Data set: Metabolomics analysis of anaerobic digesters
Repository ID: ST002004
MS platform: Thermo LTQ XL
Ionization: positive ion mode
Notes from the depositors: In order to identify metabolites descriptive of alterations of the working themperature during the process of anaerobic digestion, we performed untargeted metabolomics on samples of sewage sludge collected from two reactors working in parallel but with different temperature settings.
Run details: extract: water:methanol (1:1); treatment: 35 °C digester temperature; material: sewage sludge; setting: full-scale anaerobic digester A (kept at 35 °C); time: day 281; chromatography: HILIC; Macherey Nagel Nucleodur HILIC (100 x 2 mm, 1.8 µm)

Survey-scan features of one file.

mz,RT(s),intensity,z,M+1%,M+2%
308.102,719,3.0e4,-,-,-
268.098,719,2.3e4,-,-,-
234.916,719,9.9e3,-,-,-
106.971,719,9.8e3,-,-,-
192.141,720,7.4e4,-,-,-
77.071,720,1.3e4,-,-,-
384.025,720,1.1e4,-,-,-
136.940,721,4.1e5,-,-,-
242.961,721,1.3e4,-,-,-
286.254,721,8.8e3,-,-,-
324.079,722,1.4e4,-,-,-
82.026,723,2.8e4,-,-,-
593.201,724,1.4e5,1,21,-
450.648,724,6.6e4,-,-,-
308.087,724,1.9e4,-,-,-
142.938,724,1.1e4,-,-,-
158.912,724,1.0e4,-,-,-
391.283,724,1.1e4,-,-,-
268.096,725,5.7e4,-,-,-
80.947,725,3.2e4,-,-,-
204.141,725,2.2e4,-,-,-
345.166,725,1.8e4,-,-,-
386.073,725,1.7e4,-,-,-
265.111,725,1.4e4,-,-,-
435.252,725,1.1e4,-,-,-
180.987,726,3.8e4,-,-,-
375.250,726,1.1e4,-,-,-
122.964,727,4.8e4,-,-,-
187.998,727,1.3e4,-,-,-
368.051,729,1.3e4,-,-,-
164.104,729,1.2e4,-,-,-
308.106,729,1.1e4,-,-,-
546.398,729,1.0e4,-,-,-
112.895,730,2.4e4,-,-,-
471.354,730,1.6e4,-,-,-
402.047,730,1.1e4,-,-,-
269.096,730,9.1e3,-,-,-
81.987,731,7.0e4,-,-,-
193.143,731,7.8e3,-,-,-
74.096,732,7.8e4,-,-,-
610.177,732,1.4e4,-,-,-
64.022,732,9.1e3,-,-,-
344.166,732,3.0e5,1,8,-
288.109,732,1.8e5,-,-,-
80.947,732,3.5e4,-,-,-
382.028,732,3.1e4,-,-,-
386.072,732,1.7e4,-,-,-
611.354,732,1.3e4,-,-,-
384.025,732,1.1e4,-,-,-
459.136,733,1.9e4,2,57,-
311.095,733,1.4e4,-,-,-
114.893,733,1.2e4,-,-,-
288.117,734,3.4e4,-,-,-
76.075,734,2.0e4,-,-,-
601.189,734,2.0e4,-,-,-
234.917,734,1.8e4,-,-,-
114.091,734,1.4e4,-,-,-
464.305,734,1.1e4,-,-,-
325.049,734,9.3e3,-,-,-
286.107,735,4.4e4,-,-,-
451.149,735,3.0e4,2,71,-
308.089,735,2.4e4,-,-,-
308.104,735,2.0e4,-,-,-
324.062,735,1.7e4,-,-,-
286.127,735,1.5e4,-,-,-
165.109,736,6.5e4,-,-,-
181.028,736,4.7e4,-,-,-
308.100,736,4.1e4,-,-,-
286.098,736,1.5e4,-,-,-
90.091,736,1.2e4,-,-,-
524.306,736,1.0e4,-,-,-
65.012,736,9.1e3,-,-,-
194.685,736,8.0e3,-,-,-
458.635,737,3.8e4,-,-,-
362.025,737,1.2e4,-,-,-
243.287,737,1.0e4,-,-,-
146.093,737,9.8e3,-,-,-
398.002,737,8.3e3,-,-,-
609.175,738,5.9e4,-,-,-
96.921,738,4.6e4,-,-,-
594.204,738,3.0e4,-,-,-
289.113,738,2.0e4,-,-,-
286.126,738,1.4e4,-,-,-
117.113,738,1.1e4,-,-,-
287.116,739,3.1e5,-,-,-
104.107,739,2.9e5,-,-,-
326.067,739,7.9e4,-,-,-
165.109,739,5.7e4,-,-,-
268.098,739,3.5e4,-,-,-
122.945,739,9.5e3,-,-,-
64.023,739,8.4e3,-,-,-
507.328,740,3.1e4,-,-,-
697.521,740,1.9e4,-,-,-
266.157,742,9.1e3,-,-,-
366.975,743,1.0e4,-,-,-
269.100,743,9.1e3,-,-,-
346.163,744,2.2e4,-,-,-
122.964,744,2.1e4,-,-,-
165.109,745,7.9e4,-,-,-
345.170,745,3.1e4,-,-,-
